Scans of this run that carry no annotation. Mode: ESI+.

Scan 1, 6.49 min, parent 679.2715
Top [>70%]: m/z 365.1471
High [30-70%]: m/z 337.1147
Mid [10-30%]: m/z 338.1168,366.1496
Low [<10%]: m/z 347.1709,367.1526,677.4450

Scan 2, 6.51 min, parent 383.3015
Top [>70%]: m/z 130.0539
Mid [10-30%]: m/z 84.0468,129.0670,147.0807
Low [<10%]: m/z 101.0754,112.0797,121.1029,133.0725,135.1223,149.1380,175.1105,219.2247

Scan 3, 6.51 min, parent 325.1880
Top [>70%]: m/z 137.0037
High [30-70%]: m/z 156.9956
Mid [10-30%]: m/z 98.9879,109.0074,138.9854,155.0159
Low [<10%]: m/z 105.0324,110.9858,156.9630,197.0176,213.0573,215.0267,323.2305

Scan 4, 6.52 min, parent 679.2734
Top [>70%]: m/z 337.1141,365.1464
Mid [10-30%]: m/z 338.1172,366.1495
Low [<10%]: m/z 339.1194,367.1517

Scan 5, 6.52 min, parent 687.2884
Top [>70%]: m/z 345.1898
High [30-70%]: m/z 347.1695
Mid [10-30%]: m/z 346.1929,365.1461
Low [<10%]: m/z 149.0650,163.0811,189.1179,218.1447,227.1346,235.0422,289.1277,291.1086,327.1520,335.2058,337.1083,343.1634,348.1773,353.2091,357.1631,358.1749,366.1420,373.2285,387.1751,417.1846,447.2006,447.7042,469.2255,507.2167,647.2831,683.9218

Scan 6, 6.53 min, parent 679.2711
Top [>70%]: m/z 337.1142
High [30-70%]: m/z 365.1464
Mid [10-30%]: m/z 338.1173,366.1494
Low [<10%]: m/z 335.2279

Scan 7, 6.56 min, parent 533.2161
Top [>70%]: m/z 105.0369,362.1376,503.1521
High [30-70%]: m/z 163.0799,504.1562
Mid [10-30%]: m/z 215.0278,363.1410,399.1228,521.1648
Low [<10%]: m/z 106.0408,149.0635,164.0845,179.0077,197.0176,301.1176,313.1063,341.0823,359.0894,400.1280,505.1582,507.1466,522.1696,531.3808

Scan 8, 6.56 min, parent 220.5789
Top [>70%]: m/z 105.0366,197.0178,215.0279
High [30-70%]: m/z 179.0068
Mid [10-30%]: m/z 77.0410,95.0547,150.9887,168.9983
Low [<10%]: m/z 106.0456,117.0010,132.9775,148.9932,153.9945,160.9944,165.9972,198.0218,216.0343

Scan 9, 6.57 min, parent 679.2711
Top [>70%]: m/z 337.1142
High [30-70%]: m/z 365.1468
Mid [10-30%]: m/z 338.1170,366.1505
Low [<10%]: m/z 339.1188

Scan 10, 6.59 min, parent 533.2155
Top [>70%]: m/z 105.0367,163.0796,362.1378,503.1524
High [30-70%]: m/z 504.1546,531.3751
Mid [10-30%]: m/z 106.0402,197.0180,215.0257,363.1575,399.1269,521.1633
Low [<10%]: m/z 95.0521,121.1056,149.0653,164.0834,179.0039,213.1227,301.1180,313.1024,315.1329,357.2366,359.0858,364.1377,505.1610,522.1671,530.3153

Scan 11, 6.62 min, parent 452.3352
Top [>70%]: m/z 155.0747
High [30-70%]: m/z 145.1266,163.1381,317.2036
Mid [10-30%]: m/z 89.0613,111.0483,156.0759,157.0903,173.0865,217.1154,255.1659,261.1425,449.2634
Low [<10%]: m/z 101.0644,107.0750,127.0793,149.0626,154.0891,163.0819,164.1388,318.2092,331.1598,405.1729,450.2656

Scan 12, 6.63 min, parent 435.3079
Top [>70%]: m/z 155.0751
Mid [10-30%]: m/z 111.0462,145.1270,156.0792,157.0905,163.1364,173.0821
Low [<10%]: m/z 89.0626,101.1001,105.0374,107.0734,112.0506,113.0630,149.0647,149.1007,163.0865,180.9968,197.0109,217.1125,255.1651,261.1382,317.2013,387.1650,405.1705,423.1881,433.2641,433.3082

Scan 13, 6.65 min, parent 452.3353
Top [>70%]: m/z 155.0741
High [30-70%]: m/z 163.1369
Mid [10-30%]: m/z 89.0641,105.0379,107.0731,111.0478,145.1288,156.0794,157.0895,173.0853,217.1140,255.1654,295.0814,317.2057
Low [<10%]: m/z 101.0983,149.0670,163.0818,215.0314,261.1448,273.1517,311.0571,318.2058,331.1589,449.3015,450.2620

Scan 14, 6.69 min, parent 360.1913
Top [>70%]: m/z 105.0369,163.0802
Mid [10-30%]: m/z 215.0285
Low [<10%]: m/z 106.0402,164.0832,179.0069,197.0181

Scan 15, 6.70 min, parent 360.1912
Top [>70%]: m/z 105.0370,163.0801
Mid [10-30%]: m/z 215.0286
Low [<10%]: m/z 106.0402,164.0830,179.0078,197.0182

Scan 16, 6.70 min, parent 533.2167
Top [>70%]: m/z 105.0370,163.0802,362.1380,503.1526
High [30-70%]: m/z 301.1179,399.1231,521.1632
Mid [10-30%]: m/z 164.0835,215.0288,363.1404,381.1131,400.1273,504.1564,522.1668
Low [<10%]: m/z 106.0397,149.0645,179.0063,197.0178,209.0711,240.0984,249.1040,295.0927,302.1181,313.1045,319.0586,341.0806,359.0917,364.1348,382.1142,505.1579,523.1693

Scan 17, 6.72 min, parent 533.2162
Top [>70%]: m/z 105.0370,163.0801,362.1381,503.1526
High [30-70%]: m/z 301.1181,399.1236,521.1637
Mid [10-30%]: m/z 164.0836,197.0176,215.0289,363.1403,381.1130,400.1267,504.1567,522.1667
Low [<10%]: m/z 106.0403,149.0642,160.9961,179.0066,209.0707,240.0985,249.1034,295.0929,302.1218,313.1054,319.0581,341.0807,359.0903,364.1368,382.1156,401.1268,505.1580,507.1441,523.1686

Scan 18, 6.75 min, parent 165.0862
Top [>70%]: m/z 105.0387
Mid [10-30%]: m/z 77.0421,95.0522,106.0418
Low [<10%]: m/z 96.0561,163.0797

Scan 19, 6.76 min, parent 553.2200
Top [>70%]: m/z 149.0638,553.2205
Mid [10-30%]: m/z 105.0362,333.1037,431.1812
Low [<10%]: m/z 106.0528,150.0680,163.0792,193.0917,233.0860,334.1100,388.3163,432.1821

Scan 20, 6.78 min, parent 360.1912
Top [>70%]: m/z 105.0369,163.0800
Mid [10-30%]: m/z 215.0288
Low [<10%]: m/z 106.0403,164.0836,179.0071,197.0175,319.0581

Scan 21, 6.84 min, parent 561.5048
Top [>70%]: m/z 561.5040
Mid [10-30%]: m/z 559.3984
Low [<10%]: m/z 89.0631,95.0893,97.1041,109.1057,121.0676,123.1209,125.0984,133.0897,137.1369,149.0987,149.1360,151.1520,177.1183,223.1732,247.2147,279.2402,291.2383,293.2546,307.2721,321.2880,391.3681,405.3854,419.4039,431.3647,431.4001,445.3820,449.3788,451.2399,463.3916,464.3924,477.4111,543.4971,544.4964,559.3463

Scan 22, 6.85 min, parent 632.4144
Top [>70%]: m/z 133.0902
High [30-70%]: m/z 89.0634,121.0690,177.1177,247.2136,337.2150,451.2427
Mid [10-30%]: m/z 73.0307,102.0714,124.0851,131.0762,144.0804,146.0990,147.0843,163.0816,165.0962,210.1225,221.1428,248.2167,291.2384,355.2244,363.1885,365.1456,407.2189,495.2701,539.3009,629.4431,630.4507
Low [<10%]: m/z 80.0565,117.0948,135.0863,153.0805,219.1284,292.2455,452.2520

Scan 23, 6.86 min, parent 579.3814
Top [>70%]: m/z 133.0903
High [30-70%]: m/z 89.0636,121.0684,144.0815,177.1174,247.2123,451.2426
Mid [10-30%]: m/z 85.1049,102.0709,124.0842,135.0862,146.0988,147.0849,155.1032,165.0964,166.0938,188.1087,221.1452,242.2934,248.2167,291.2390,363.1900,366.1534,407.2163,408.2236,495.2718,525.2994,569.3318,577.3586

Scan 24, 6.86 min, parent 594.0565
Top [>70%]: m/z 133.0905
High [30-70%]: m/z 89.0631,121.0687,144.0820,177.1176,247.2139,451.2438
Mid [10-30%]: m/z 80.0579,87.0477,102.0701,124.0843,147.0851,155.1043,166.0955,188.1078,291.2394,407.2165,495.2726,539.3020,591.4265
Low [<10%]: m/z 135.0839,146.0991,165.0954,248.2160,363.1920

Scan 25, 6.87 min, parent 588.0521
Top [>70%]: m/z 133.0898
High [30-70%]: m/z 89.0629,121.0681,177.1172,247.2127,291.2401,407.2160,451.2434
Mid [10-30%]: m/z 80.0581,102.0712,124.0852,144.0801,146.0988,147.0850,165.0965,166.0952,221.1443,242.2907,243.2949,248.2138,363.1898,495.2699,585.4114
Low [<10%]: m/z 87.0479,149.0997,155.1032,275.1670,408.2165,452.2523,539.2972

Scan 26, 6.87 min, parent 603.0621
Top [>70%]: m/z 133.0904,365.1465
High [30-70%]: m/z 89.0628,121.0692,177.1178,247.2128
Mid [10-30%]: m/z 87.0477,102.0709,124.0831,144.0824,146.0985,147.0840,165.0952,166.0946,221.1456,248.2177,261.1175,291.2394,366.1495,407.2168,451.2416,495.2711
Low [<10%]: m/z 80.0578,135.0846,163.1153,273.2282,408.2153,600.8989

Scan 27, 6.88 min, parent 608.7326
Top [>70%]: m/z 605.4413
High [30-70%]: m/z 133.0899,606.4460
Mid [10-30%]: m/z 89.0633,177.1167,247.2129,451.2442
Low [<10%]: m/z 102.0708,121.0681,124.0871,144.0834,146.0979,147.0837,149.1009,155.1035,165.0948,166.0942,188.1096,210.1170,221.1464,248.2156,291.2392,363.1904,407.2154,452.2525,495.2713,539.2971

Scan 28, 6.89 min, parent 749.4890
Top [>70%]: m/z 133.0901
High [30-70%]: m/z 89.0633,177.1179,247.2143,291.2421,746.4643,746.9672
Mid [10-30%]: m/z 102.0714,121.0697,124.0854,144.0816,146.0981,147.0847,155.1045,165.0960,166.0969,188.1089,221.1466,248.2169,292.2437,407.2186,451.2440,495.2724,707.3124,747.4687,747.9702
Low [<10%]: m/z 85.1048,87.0481,117.0953,134.0928,149.0977,175.1032,199.1306,210.1246,232.1395,363.1928

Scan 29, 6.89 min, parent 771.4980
Top [>70%]: m/z 133.0907,768.9806
High [30-70%]: m/z 89.0635,144.0816,177.1182,247.2130,291.2406,768.4770,769.4927
Mid [10-30%]: m/z 102.0709,121.0691,124.0851,146.0992,147.0848,155.1040,165.0967,166.0962,188.1088,210.1243,221.1452,248.2173,292.2454,363.1920,407.2188,427.1202,451.2449,495.2724,769.9951
Low [<10%]: m/z 85.1048,87.0481,131.0737,199.1300,232.1368,273.2296,311.2125,445.1336

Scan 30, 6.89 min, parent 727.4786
Top [>70%]: m/z 133.0898
High [30-70%]: m/z 89.0631,177.1182,247.2135,291.2407,724.4488,724.9509
Mid [10-30%]: m/z 102.0704,121.0690,124.0845,144.0817,146.0993,147.0844,155.1034,165.0967,166.0962,188.1089,221.1456,248.2161,292.2451,407.2172,451.2448,725.4572,725.9568
Low [<10%]: m/z 85.1056,87.0480,117.0946,131.0739,134.0939,149.1009,209.1239,210.1238,232.1377,273.2302,363.1891,495.2721

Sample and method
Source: Homo sapiens
Acquired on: maXis
Preparation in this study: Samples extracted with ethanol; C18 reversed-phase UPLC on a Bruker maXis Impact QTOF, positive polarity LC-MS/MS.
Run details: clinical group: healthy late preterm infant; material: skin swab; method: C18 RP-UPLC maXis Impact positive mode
